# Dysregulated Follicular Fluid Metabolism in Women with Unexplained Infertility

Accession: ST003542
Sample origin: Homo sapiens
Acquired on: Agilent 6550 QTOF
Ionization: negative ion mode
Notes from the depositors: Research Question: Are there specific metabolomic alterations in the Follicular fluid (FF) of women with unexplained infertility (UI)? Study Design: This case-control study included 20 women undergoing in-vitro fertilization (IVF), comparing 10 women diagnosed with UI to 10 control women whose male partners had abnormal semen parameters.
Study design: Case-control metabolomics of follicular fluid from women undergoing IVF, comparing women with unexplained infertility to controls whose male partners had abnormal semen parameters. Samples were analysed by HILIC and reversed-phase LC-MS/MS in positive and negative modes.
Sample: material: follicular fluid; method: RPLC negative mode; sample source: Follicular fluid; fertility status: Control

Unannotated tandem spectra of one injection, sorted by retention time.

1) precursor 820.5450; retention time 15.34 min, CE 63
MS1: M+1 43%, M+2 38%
m/z 152.993 30, 168.038 430, 224.055 73, 225.040 22, 255.225 69, 256.228 33, 279.225 1000, 280.229 264, 281.240 246, 282.245 60, 283.254 474, 284.263 114, 305.240 99, 307.256 57

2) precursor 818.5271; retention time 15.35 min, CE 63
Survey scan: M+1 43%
m/z 168.038 351, 206.053 21, 224.064 77, 255.225 186, 256.227 35, 279.225 1000, 280.228 167, 281.240 218, 282.245 34, 283.258 369, 284.260 47, 303.229 38, 305.241 232, 306.241 50

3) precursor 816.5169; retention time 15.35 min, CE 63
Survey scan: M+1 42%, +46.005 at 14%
m/z 168.038 453, 224.063 124, 255.225 734, 256.229 94, 259.239 49, 279.225 1000, 280.230 93, 281.240 307, 283.254 139, 303.179 33, 303.227 215, 304.231 37, 305.241 422, 306.244 95

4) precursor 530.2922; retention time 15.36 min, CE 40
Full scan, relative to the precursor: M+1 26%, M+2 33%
m/z 152.983 25, 168.037 18, 179.995 22, 224.062 132, 225.066 21, 255.227 1000, 256.208 31, 256.229 203, 257.233 28, 316.982 15, 318.977 17, 340.979 21, 346.958 16, 452.964 23

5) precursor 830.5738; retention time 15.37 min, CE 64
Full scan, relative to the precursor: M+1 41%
m/z 168.038 580, 224.062 53, 255.225 144, 279.225 1000, 280.228 232, 281.243 351, 282.242 47, 283.257 508, 284.262 178, 290.976 45, 303.223 73, 305.238 53, 409.003 44, 447.295 45

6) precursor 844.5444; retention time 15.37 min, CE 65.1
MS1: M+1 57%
m/z 168.037 1000, 224.063 66, 255.227 49, 259.237 29, 279.227 46, 281.240 44, 283.257 433, 284.261 88, 303.197 64, 303.225 175, 304.225 72, 305.240 373, 306.243 73, 331.242 26

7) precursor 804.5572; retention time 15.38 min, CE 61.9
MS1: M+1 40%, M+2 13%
m/z 168.039 219, 255.186 45, 255.225 340, 256.229 82, 269.247 41, 279.225 290, 280.230 156, 281.196 100, 281.242 1000, 282.245 237, 283.213 45, 283.254 66, 304.955 40, 305.243 51

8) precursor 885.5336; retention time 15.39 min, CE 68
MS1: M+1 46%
m/z 102.954 125, 104.951 52, 130.884 101, 152.990 236, 241.004 379, 259.237 53, 279.221 87, 283.256 1000, 284.259 196, 303.224 268, 304.229 75, 305.240 204, 306.241 47, 504.977 49

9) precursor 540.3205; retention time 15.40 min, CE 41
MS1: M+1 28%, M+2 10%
m/z 152.991 60, 168.036 78, 216.983 37, 224.044 44, 224.058 58, 255.173 39, 255.225 1000, 256.229 213, 292.974 37, 296.988 41, 314.974 48, 402.971 46, 414.969 43, 492.333 43

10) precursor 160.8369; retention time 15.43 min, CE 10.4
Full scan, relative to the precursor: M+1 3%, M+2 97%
m/z 101.015 99, 102.989 42, 140.983 90, 143.855 69, 160.837 1000

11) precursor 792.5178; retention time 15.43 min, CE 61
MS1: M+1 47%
m/z 168.038 119, 224.029 13, 224.064 50, 255.225 697, 256.229 99, 257.208 21, 279.226 1000, 280.182 14, 280.228 214, 281.240 421, 282.246 105, 283.258 27, 296.968 16, 415.976 14

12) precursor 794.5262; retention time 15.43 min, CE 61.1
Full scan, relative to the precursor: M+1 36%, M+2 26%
m/z 152.991 39, 168.038 303, 224.048 34, 224.063 43, 255.227 976, 256.230 118, 279.172 42, 279.226 537, 280.191 25, 280.228 169, 281.241 1000, 282.244 337, 283.258 108, 476.959 31

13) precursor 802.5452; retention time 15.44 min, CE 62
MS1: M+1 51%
m/z 128.989 26, 168.037 235, 224.064 70, 255.226 730, 256.229 151, 279.226 1000, 280.187 36, 280.226 196, 281.195 79, 281.241 587, 282.245 117, 303.216 37, 305.239 35, 369.005 25

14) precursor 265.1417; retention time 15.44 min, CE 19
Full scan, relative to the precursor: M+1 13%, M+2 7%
m/z 150.021 61, 154.991 78, 167.877 123, 179.032 84, 185.864 135, 187.861 57, 198.991 104, 216.983 168, 218.986 101, 226.988 74, 229.876 170, 244.978 219, 246.991 89, 265.140 1000

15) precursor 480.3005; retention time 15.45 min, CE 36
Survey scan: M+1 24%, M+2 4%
m/z 152.991 94, 168.037 49, 181.834 49, 191.043 37, 204.985 37, 224.047 44, 224.063 115, 248.989 37, 255.226 1000, 256.230 235, 283.254 41, 290.982 84, 328.977 37, 440.988 39

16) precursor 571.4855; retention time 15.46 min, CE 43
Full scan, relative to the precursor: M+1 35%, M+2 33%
m/z 130.987 374, 166.988 353, 219.035 333, 260.931 383, 290.977 506, 300.978 508, 309.985 353, 311.986 326, 350.951 374, 362.958 360, 368.987 320, 406.970 381, 426.969 409, 428.973 1000

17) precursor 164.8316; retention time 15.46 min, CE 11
m/z 107.037 510, 108.017 146, 116.992 776, 117.997 227, 119.001 738, 120.918 653, 120.930 193, 122.934 83, 128.992 423, 129.866 250, 144.986 46, 145.996 310, 164.830 1000

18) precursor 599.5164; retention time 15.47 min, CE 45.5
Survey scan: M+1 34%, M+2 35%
m/z 130.976 659, 244.973 729, 248.990 682, 294.980 598, 304.960 646, 316.974 756, 321.979 740, 342.971 660, 346.971 770, 376.967 1000, 385.979 642, 386.983 677, 418.960 729, 460.954 615

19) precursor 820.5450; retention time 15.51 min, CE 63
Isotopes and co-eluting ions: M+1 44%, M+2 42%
m/z 168.037 469, 169.042 24, 224.063 43, 255.228 94, 279.226 1000, 280.183 34, 280.228 186, 281.238 241, 282.244 44, 283.257 493, 284.258 79, 305.240 73, 306.240 41, 307.254 60

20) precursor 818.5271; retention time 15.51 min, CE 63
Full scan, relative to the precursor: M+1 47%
m/z 168.037 378, 224.063 74, 255.226 295, 256.227 33, 279.225 1000, 280.228 204, 281.240 282, 282.244 50, 283.257 432, 284.260 63, 303.223 43, 304.227 28, 305.240 279, 306.244 65

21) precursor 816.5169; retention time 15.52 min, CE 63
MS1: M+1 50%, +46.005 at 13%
m/z 168.038 351, 224.062 92, 255.226 796, 256.228 157, 257.227 40, 279.225 1000, 280.230 121, 281.239 207, 282.239 46, 283.255 119, 303.225 207, 304.228 52, 305.240 408, 306.246 98

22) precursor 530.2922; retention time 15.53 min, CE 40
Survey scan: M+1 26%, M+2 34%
m/z 152.988 31, 168.025 21, 168.039 35, 191.919 15, 192.982 23, 224.058 58, 242.074 41, 255.226 1000, 256.228 190, 260.987 18, 302.979 17, 308.993 25, 328.998 17, 452.991 16

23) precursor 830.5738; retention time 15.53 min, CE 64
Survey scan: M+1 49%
m/z 168.038 699, 241.005 116, 255.225 223, 269.242 65, 279.226 1000, 280.230 315, 281.239 295, 282.244 96, 283.255 500, 284.239 61, 284.262 146, 303.221 59, 307.251 64, 386.965 52

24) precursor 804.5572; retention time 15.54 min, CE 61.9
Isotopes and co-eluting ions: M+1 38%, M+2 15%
m/z 168.038 202, 255.224 487, 256.226 114, 269.237 56, 279.226 263, 280.209 62, 280.228 135, 281.242 1000, 282.216 35, 282.245 252, 305.235 79, 374.976 32, 462.983 31, 615.853 34

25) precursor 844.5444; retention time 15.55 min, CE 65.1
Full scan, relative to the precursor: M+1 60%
m/z 168.038 1000, 169.041 31, 224.065 70, 255.228 43, 259.237 30, 279.195 28, 279.222 46, 281.243 59, 283.256 386, 284.261 63, 303.225 193, 305.201 47, 305.242 278, 306.242 44

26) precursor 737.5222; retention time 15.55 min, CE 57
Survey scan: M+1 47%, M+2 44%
m/z 108.989 12, 129.003 13, 162.995 27, 168.038 1000, 169.042 63, 181.032 13, 227.196 16, 279.227 30, 426.964 16, 454.942 13, 538.938 15, 687.532 38, 688.523 17, 688.547 22

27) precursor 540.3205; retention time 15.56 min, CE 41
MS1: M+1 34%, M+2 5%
m/z 120.986 37, 152.988 47, 168.036 61, 221.111 39, 224.062 132, 255.226 1000, 256.229 194, 314.986 41, 326.980 40, 338.976 49, 352.976 44, 364.975 48, 366.985 52, 452.971 36

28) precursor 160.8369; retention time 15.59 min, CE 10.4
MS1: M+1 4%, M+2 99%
m/z 118.024 336, 119.995 179, 120.014 139, 125.850 83, 127.847 96, 140.985 215, 141.882 85, 144.976 104, 160.835 1000

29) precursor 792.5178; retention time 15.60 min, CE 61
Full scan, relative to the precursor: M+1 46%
m/z 168.037 162, 224.061 44, 230.997 14, 255.226 739, 256.231 73, 257.231 16, 261.216 15, 279.227 1000, 280.192 36, 280.231 203, 281.241 456, 282.210 20, 282.246 58, 283.252 15

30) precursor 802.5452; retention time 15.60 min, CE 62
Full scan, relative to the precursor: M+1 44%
m/z 109.946 32, 125.020 35, 152.989 44, 168.038 220, 224.064 79, 255.225 717, 256.227 94, 279.226 1000, 280.229 210, 281.240 478, 282.240 44, 303.203 31, 303.228 33, 305.239 40

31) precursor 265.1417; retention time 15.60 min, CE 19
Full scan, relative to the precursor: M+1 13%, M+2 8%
m/z 116.993 89, 164.983 72, 176.895 61, 178.988 67, 184.873 89, 185.866 118, 187.863 66, 194.982 74, 195.900 65, 216.983 345, 229.877 138, 246.994 71, 248.995 88, 265.139 1000

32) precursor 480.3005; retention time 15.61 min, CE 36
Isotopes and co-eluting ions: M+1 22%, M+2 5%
m/z 152.993 44, 168.039 119, 178.162 50, 189.041 46, 196.032 34, 224.060 87, 252.982 31, 255.226 1000, 256.229 128, 283.252 48, 290.963 33, 318.976 65, 330.988 37, 356.973 35

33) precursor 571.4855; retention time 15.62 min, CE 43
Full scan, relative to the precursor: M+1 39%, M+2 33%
m/z 126.998 512, 285.006 442, 294.975 438, 294.998 434, 299.995 664, 339.949 492, 351.011 554, 372.997 552, 378.972 1000, 390.990 467, 395.978 452, 454.958 471, 474.981 449, 514.968 614

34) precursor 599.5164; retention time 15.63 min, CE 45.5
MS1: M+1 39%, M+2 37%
m/z 154.987 313, 192.982 283, 204.788 241, 220.969 358, 229.987 328, 283.000 251, 312.987 292, 316.976 245, 336.978 260, 340.973 257, 376.976 1000, 378.991 263, 416.979 302, 480.963 242

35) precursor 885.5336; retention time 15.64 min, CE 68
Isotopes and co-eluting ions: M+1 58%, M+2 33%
m/z 102.952 170, 130.884 64, 152.991 330, 222.991 65, 241.004 429, 259.235 78, 279.213 54, 283.256 1000, 284.262 159, 303.188 62, 303.227 147, 304.229 129, 305.238 178, 306.247 57

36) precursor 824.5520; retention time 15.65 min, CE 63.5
m/z 152.990 127, 168.037 724, 224.060 157, 255.226 959, 256.229 124, 279.225 1000, 280.231 194, 281.241 552, 282.237 108, 283.255 280, 284.258 138, 303.224 608, 304.226 101, 305.238 402

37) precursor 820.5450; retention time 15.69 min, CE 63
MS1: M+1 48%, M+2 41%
m/z 168.038 482, 169.041 42, 224.061 81, 255.225 65, 279.226 1000, 280.229 214, 281.240 286, 282.244 55, 283.257 448, 284.263 42, 305.215 32, 305.238 64, 306.247 33, 307.253 42

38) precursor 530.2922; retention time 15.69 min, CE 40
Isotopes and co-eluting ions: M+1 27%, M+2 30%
m/z 152.986 24, 168.039 55, 224.062 106, 224.993 16, 242.072 30, 255.225 1000, 256.229 223, 260.987 15, 266.921 17, 280.965 17, 305.989 15, 340.975 25, 370.959 15, 473.272 21

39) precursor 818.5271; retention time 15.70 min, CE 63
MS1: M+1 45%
m/z 168.038 396, 169.040 20, 224.063 63, 255.226 227, 256.229 50, 279.226 1000, 280.228 192, 281.241 195, 283.256 376, 284.262 45, 303.224 21, 305.196 21, 305.240 271, 306.246 56

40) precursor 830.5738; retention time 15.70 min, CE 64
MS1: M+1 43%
m/z 152.987 101, 168.038 749, 224.062 87, 255.222 177, 279.224 1000, 280.227 238, 281.210 80, 281.241 346, 282.243 109, 283.257 425, 284.260 149, 303.224 69, 305.239 57, 331.256 59

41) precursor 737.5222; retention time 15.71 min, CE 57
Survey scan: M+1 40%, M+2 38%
m/z 112.980 17, 148.978 16, 155.008 16, 168.037 1000, 168.985 16, 169.039 60, 286.785 20, 349.922 15, 358.988 16, 382.984 20, 436.974 25, 449.307 29, 488.967 17, 687.527 59

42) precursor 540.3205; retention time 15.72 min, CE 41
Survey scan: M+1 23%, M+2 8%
m/z 152.990 62, 221.114 37, 224.060 106, 255.226 1000, 256.226 139, 267.099 31, 269.980 36, 274.989 66, 300.985 36, 306.988 48, 314.939 34, 340.978 44, 356.991 44, 357.005 35

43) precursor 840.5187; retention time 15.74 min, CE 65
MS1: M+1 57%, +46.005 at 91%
m/z 152.988 129, 168.037 505, 205.189 63, 224.062 251, 255.181 61, 255.225 1000, 256.229 155, 279.226 305, 281.240 298, 283.255 253, 303.223 358, 304.229 95, 305.241 161, 329.238 75

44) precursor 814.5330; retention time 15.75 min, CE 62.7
m/z 152.990 38, 168.036 264, 224.062 125, 255.226 1000, 256.230 117, 259.236 77, 269.245 30, 279.225 752, 280.184 22, 280.226 81, 281.241 152, 303.225 562, 304.227 90, 305.241 306

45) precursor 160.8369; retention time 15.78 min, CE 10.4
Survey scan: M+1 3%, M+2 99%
m/z 117.925 129, 118.027 117, 118.914 429, 122.980 231, 143.012 141, 143.863 132, 160.834 1000

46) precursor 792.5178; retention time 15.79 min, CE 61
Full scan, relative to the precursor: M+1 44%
m/z 125.102 14, 168.037 185, 169.042 12, 172.872 14, 224.061 57, 255.226 647, 256.227 88, 279.225 1000, 280.229 264, 281.240 517, 282.245 98, 283.256 20, 328.962 14, 352.970 13

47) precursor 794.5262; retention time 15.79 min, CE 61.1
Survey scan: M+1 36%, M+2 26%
m/z 114.051 43, 123.070 41, 168.038 168, 169.042 49, 224.063 67, 255.226 788, 256.230 191, 279.225 508, 280.198 71, 280.230 238, 281.241 1000, 282.246 203, 283.240 57, 283.256 43

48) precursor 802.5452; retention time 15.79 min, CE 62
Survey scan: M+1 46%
m/z 168.038 239, 224.055 34, 227.991 29, 255.226 610, 256.207 33, 256.229 94, 279.225 1000, 280.228 181, 281.239 413, 282.242 81, 304.229 31, 305.236 48, 415.955 33, 498.951 42

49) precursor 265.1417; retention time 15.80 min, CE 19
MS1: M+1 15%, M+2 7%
m/z 116.993 124, 132.984 92, 149.897 75, 165.100 77, 178.982 202, 179.022 109, 181.934 79, 185.871 115, 196.978 72, 216.960 99, 216.983 200, 228.981 67, 248.980 78, 265.141 1000

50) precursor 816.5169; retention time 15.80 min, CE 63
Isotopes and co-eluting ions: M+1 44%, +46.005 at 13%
m/z 152.991 34, 168.037 418, 224.059 71, 255.226 852, 256.227 88, 259.224 45, 279.225 1000, 280.229 203, 281.240 287, 283.253 196, 303.224 203, 304.228 76, 305.241 464, 306.244 40

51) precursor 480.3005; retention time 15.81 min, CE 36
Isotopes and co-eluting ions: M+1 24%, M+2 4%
m/z 168.039 50, 224.063 100, 252.984 42, 255.226 1000, 256.228 213, 266.978 51, 290.981 66, 296.991 36, 306.996 47, 314.977 37, 338.981 37, 340.980 38, 402.975 63, 440.962 52

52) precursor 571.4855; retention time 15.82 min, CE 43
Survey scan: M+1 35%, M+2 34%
m/z 170.984 569, 178.990 712, 226.981 546, 228.985 711, 230.981 1000, 232.996 551, 279.055 547, 290.953 646, 290.985 828, 344.986 558, 378.970 740, 384.993 714, 405.978 768, 446.942 656

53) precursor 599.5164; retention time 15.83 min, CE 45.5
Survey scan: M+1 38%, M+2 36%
m/z 112.976 738, 155.009 609, 264.985 715, 278.978 849, 283.254 513, 290.981 936, 302.974 541, 326.987 706, 347.970 545, 376.974 1000, 390.966 558, 400.973 531, 414.974 860, 480.934 601

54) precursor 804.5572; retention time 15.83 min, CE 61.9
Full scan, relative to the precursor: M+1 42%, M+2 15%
m/z 102.953 45, 168.038 192, 224.062 45, 255.227 397, 256.223 72, 269.243 37, 279.223 287, 280.229 128, 281.241 1000, 282.245 182, 283.246 59, 305.240 43, 403.032 39, 540.979 45

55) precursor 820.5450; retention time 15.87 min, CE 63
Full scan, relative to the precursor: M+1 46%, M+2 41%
m/z 168.038 480, 169.040 57, 224.062 74, 255.224 65, 279.226 1000, 280.228 213, 281.240 186, 282.246 60, 283.256 451, 284.261 68, 305.241 66, 306.245 45, 307.253 41, 462.973 28

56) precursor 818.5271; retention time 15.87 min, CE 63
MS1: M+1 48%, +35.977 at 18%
m/z 168.038 410, 224.063 71, 255.227 239, 279.226 1000, 280.229 152, 281.241 261, 282.242 19, 283.256 351, 284.260 50, 303.228 39, 305.195 24, 305.241 244, 306.243 66, 307.257 50

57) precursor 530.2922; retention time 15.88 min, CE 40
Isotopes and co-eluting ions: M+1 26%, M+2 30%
m/z 143.007 20, 152.991 23, 168.037 27, 224.063 67, 225.066 15, 235.981 15, 242.072 20, 255.226 1000, 256.230 182, 257.232 15, 258.995 21, 266.981 15, 340.975 14, 443.967 15

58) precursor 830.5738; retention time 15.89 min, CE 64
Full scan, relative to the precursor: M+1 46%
m/z 152.993 44, 168.038 602, 170.036 45, 241.006 66, 255.226 76, 269.239 45, 279.226 1000, 280.226 206, 281.240 196, 282.243 42, 283.255 347, 284.257 115, 303.223 40, 438.970 56

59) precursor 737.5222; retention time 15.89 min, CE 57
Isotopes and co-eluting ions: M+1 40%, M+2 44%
m/z 152.995 16, 168.038 1000, 169.035 24, 204.984 16, 214.985 14, 290.980 16, 334.963 14, 356.958 18, 426.973 18, 445.956 14, 498.990 15, 687.497 15, 687.533 31, 688.532 15

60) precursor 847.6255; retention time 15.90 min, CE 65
m/z 112.999 11, 146.859 14, 168.038 1000, 169.041 63, 255.226 21, 279.227 40, 283.232 17, 283.256 44, 284.261 33, 305.237 51, 306.245 33, 307.253 16, 797.645 12, 798.645 13

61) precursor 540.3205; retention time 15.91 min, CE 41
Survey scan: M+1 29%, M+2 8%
m/z 152.991 85, 168.034 128, 195.991 51, 224.064 155, 255.225 1000, 256.229 261, 268.970 46, 302.969 47, 353.980 52, 356.972 57, 396.983 44, 400.976 52, 412.969 58, 414.972 64

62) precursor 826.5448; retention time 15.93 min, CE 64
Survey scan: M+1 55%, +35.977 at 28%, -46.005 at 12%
m/z 168.037 516, 224.064 104, 255.223 548, 256.230 111, 279.225 1000, 280.195 51, 280.227 118, 281.240 296, 282.244 86, 283.256 106, 303.226 245, 305.191 57, 305.241 371, 306.248 68

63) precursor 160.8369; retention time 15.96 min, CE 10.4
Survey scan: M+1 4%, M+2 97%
m/z 114.996 86, 118.023 41, 118.974 39, 119.009 38, 127.855 48, 128.900 51, 142.986 123, 143.863 82, 160.834 1000

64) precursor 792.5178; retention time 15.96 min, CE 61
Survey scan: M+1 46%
m/z 149.000 11, 152.990 11, 168.038 181, 224.058 47, 255.226 644, 256.230 120, 279.226 1000, 280.228 156, 281.241 406, 282.247 47, 314.959 11, 480.299 18, 572.977 12

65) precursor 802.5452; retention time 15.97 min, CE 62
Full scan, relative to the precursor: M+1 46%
m/z 108.988 30, 152.990 25, 168.024 51, 168.039 129, 224.064 55, 255.225 650, 256.229 116, 279.225 1000, 280.228 198, 281.240 542, 282.247 43, 283.244 33, 303.230 24, 448.967 23

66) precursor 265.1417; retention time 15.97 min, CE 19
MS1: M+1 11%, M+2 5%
m/z 114.996 308, 116.989 289, 119.002 384, 136.086 346, 147.002 291, 178.985 345, 179.024 284, 185.872 1000, 187.868 645, 196.979 332, 216.983 811, 245.003 380, 246.974 312, 246.991 332

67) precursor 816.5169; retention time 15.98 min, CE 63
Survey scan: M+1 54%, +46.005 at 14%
m/z 168.037 558, 224.064 130, 255.226 729, 256.230 100, 261.219 36, 279.225 1000, 280.227 114, 281.241 308, 283.255 151, 303.224 208, 304.227 60, 305.240 479, 306.245 98, 307.257 42

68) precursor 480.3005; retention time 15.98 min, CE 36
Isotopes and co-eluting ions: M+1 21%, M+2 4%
m/z 152.991 53, 168.038 49, 182.986 49, 224.062 85, 242.983 32, 255.225 1000, 256.230 121, 278.975 35, 297.030 33, 306.976 38, 326.979 33, 390.974 31, 400.972 47, 402.969 35

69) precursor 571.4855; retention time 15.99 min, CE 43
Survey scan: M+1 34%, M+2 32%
m/z 104.988 745, 116.994 700, 140.992 941, 154.985 655, 204.956 627, 258.040 668, 305.982 652, 336.989 660, 358.980 671, 396.986 667, 440.978 1000, 495.370 636, 512.969 664, 514.953 681

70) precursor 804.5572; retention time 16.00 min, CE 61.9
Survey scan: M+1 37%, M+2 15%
m/z 112.926 60, 168.038 416, 169.042 89, 224.060 55, 255.226 754, 256.225 137, 269.242 68, 279.226 326, 280.228 219, 281.241 1000, 282.243 212, 364.937 48, 475.974 49, 481.970 54

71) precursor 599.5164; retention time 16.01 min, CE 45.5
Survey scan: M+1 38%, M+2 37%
m/z 152.984 347, 192.977 402, 204.985 390, 221.108 335, 254.947 454, 254.969 406, 258.994 410, 276.985 397, 306.982 335, 312.000 353, 318.999 344, 376.974 1000, 397.981 407, 432.933 360

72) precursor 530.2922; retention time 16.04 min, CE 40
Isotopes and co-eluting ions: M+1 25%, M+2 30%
m/z 152.978 25, 152.991 22, 154.987 15, 168.039 69, 224.032 16, 224.063 140, 242.077 25, 255.226 1000, 256.229 162, 257.232 24, 290.968 17, 306.996 16, 338.982 22, 340.972 18

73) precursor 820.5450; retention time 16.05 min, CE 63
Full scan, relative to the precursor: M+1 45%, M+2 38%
m/z 152.993 27, 168.038 536, 169.041 36, 224.063 58, 255.227 110, 256.233 24, 279.226 1000, 280.229 345, 281.239 186, 282.245 54, 283.257 432, 284.259 115, 305.242 46, 307.256 65

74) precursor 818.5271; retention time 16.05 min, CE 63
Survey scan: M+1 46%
m/z 168.037 510, 224.061 85, 255.225 246, 256.225 65, 279.226 1000, 280.230 120, 281.239 183, 282.241 40, 283.258 288, 284.263 38, 303.224 45, 305.240 202, 306.244 42, 307.254 52

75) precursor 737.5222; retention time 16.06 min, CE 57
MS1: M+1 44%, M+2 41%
m/z 130.990 18, 168.038 1000, 169.042 46, 170.043 13, 255.226 26, 406.981 14, 426.962 21, 448.961 19, 449.305 15, 454.962 17, 476.974 14, 490.923 13, 519.002 15, 687.528 40

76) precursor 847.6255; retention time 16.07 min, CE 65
m/z 168.038 1000, 169.013 10, 169.042 41, 255.226 18, 279.229 28, 283.255 51, 284.260 20, 303.218 13, 305.205 11, 305.241 51, 306.245 41, 520.960 12, 797.631 18, 799.650 13

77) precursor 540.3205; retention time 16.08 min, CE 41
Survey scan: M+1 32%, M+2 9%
m/z 224.042 43, 224.064 94, 255.226 1000, 256.228 185, 290.946 33, 292.981 42, 293.003 44, 302.978 56, 312.984 40, 328.996 41, 335.012 32, 340.974 37, 382.981 29, 416.965 48

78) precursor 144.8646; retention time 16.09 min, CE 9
m/z 100.914 15, 101.962 53, 102.026 52, 104.034 133, 104.978 130, 119.009 75, 126.988 177, 144.864 1000

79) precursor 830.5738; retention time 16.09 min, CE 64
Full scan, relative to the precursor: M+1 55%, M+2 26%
m/z 152.982 57, 168.038 1000, 169.042 73, 187.014 51, 240.999 63, 255.225 169, 279.225 966, 280.230 327, 281.240 321, 282.245 55, 283.255 422, 284.260 130, 307.262 61, 378.973 51

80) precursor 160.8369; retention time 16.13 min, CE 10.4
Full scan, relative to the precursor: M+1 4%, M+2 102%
m/z 108.012 29, 114.989 85, 140.987 83, 142.970 133, 143.850 53, 160.838 1000

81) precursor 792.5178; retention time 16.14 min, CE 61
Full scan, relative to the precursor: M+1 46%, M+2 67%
m/z 168.038 219, 196.037 16, 214.983 17, 224.063 68, 253.170 14, 255.226 775, 256.229 149, 279.225 1000, 280.228 169, 281.207 96, 281.240 536, 282.245 70, 283.246 17, 486.739 16

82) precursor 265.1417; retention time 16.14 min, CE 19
m/z 144.985 66, 146.861 160, 184.870 66, 185.870 63, 186.868 78, 187.860 65, 188.984 74, 193.902 95, 207.034 67, 216.984 239, 228.980 68, 244.952 95, 244.979 93, 265.140 1000

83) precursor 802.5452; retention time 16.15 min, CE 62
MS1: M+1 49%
m/z 102.955 52, 152.988 35, 168.037 214, 224.063 60, 255.226 648, 256.231 148, 257.222 38, 279.226 1000, 280.229 300, 281.240 707, 282.245 125, 303.187 36, 305.242 32, 420.977 38

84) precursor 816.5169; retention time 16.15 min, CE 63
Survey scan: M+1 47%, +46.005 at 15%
m/z 168.039 469, 224.061 96, 255.226 669, 256.227 119, 259.234 52, 279.225 1000, 280.229 110, 281.240 175, 282.245 40, 283.256 144, 303.226 173, 304.229 60, 305.240 404, 306.242 53

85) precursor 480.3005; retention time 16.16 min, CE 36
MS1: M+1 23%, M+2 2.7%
m/z 130.988 43, 152.974 39, 152.991 92, 168.039 56, 209.169 34, 224.065 135, 255.180 93, 255.226 1000, 256.226 196, 296.986 37, 306.977 42, 318.971 81, 360.970 37, 422.977 46

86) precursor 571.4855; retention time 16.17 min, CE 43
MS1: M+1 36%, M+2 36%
m/z 162.995 555, 216.983 1000, 232.982 605, 266.996 575, 268.978 530, 270.993 566, 310.997 646, 330.983 699, 340.983 653, 386.978 638, 401.951 554, 426.971 607, 466.958 567, 474.969 562

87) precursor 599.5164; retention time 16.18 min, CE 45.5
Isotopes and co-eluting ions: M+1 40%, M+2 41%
m/z 133.882 510, 186.993 616, 298.988 552, 314.966 482, 318.001 520, 340.972 550, 340.997 860, 370.986 688, 374.976 641, 376.972 822, 386.937 1000, 404.970 560, 416.972 484, 450.969 522

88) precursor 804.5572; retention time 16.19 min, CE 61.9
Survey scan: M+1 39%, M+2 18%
m/z 102.950 84, 168.038 478, 169.044 95, 224.060 107, 255.226 890, 256.229 300, 269.240 79, 279.177 67, 279.227 491, 280.227 187, 281.240 1000, 282.240 217, 303.229 91, 305.243 71

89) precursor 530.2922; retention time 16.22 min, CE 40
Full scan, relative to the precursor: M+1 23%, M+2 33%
m/z 168.037 39, 195.988 14, 224.065 114, 225.067 15, 228.986 17, 242.075 25, 255.226 1000, 256.189 27, 256.229 143, 277.982 16, 328.977 21, 371.974 14, 380.968 14, 493.941 15

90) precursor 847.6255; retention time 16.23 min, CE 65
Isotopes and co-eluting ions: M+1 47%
m/z 112.993 13, 168.038 1000, 169.039 46, 170.044 14, 224.064 11, 242.073 11, 255.225 31, 279.225 20, 283.256 44, 284.260 20, 305.238 27, 306.241 20, 307.254 16, 797.639 30

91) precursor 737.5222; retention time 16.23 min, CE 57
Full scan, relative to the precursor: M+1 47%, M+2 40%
m/z 168.038 1000, 169.041 30, 179.830 14, 194.107 15, 255.221 18, 256.211 12, 266.973 13, 279.229 26, 304.978 12, 338.994 13, 430.955 14, 602.960 12, 687.529 28, 688.523 13
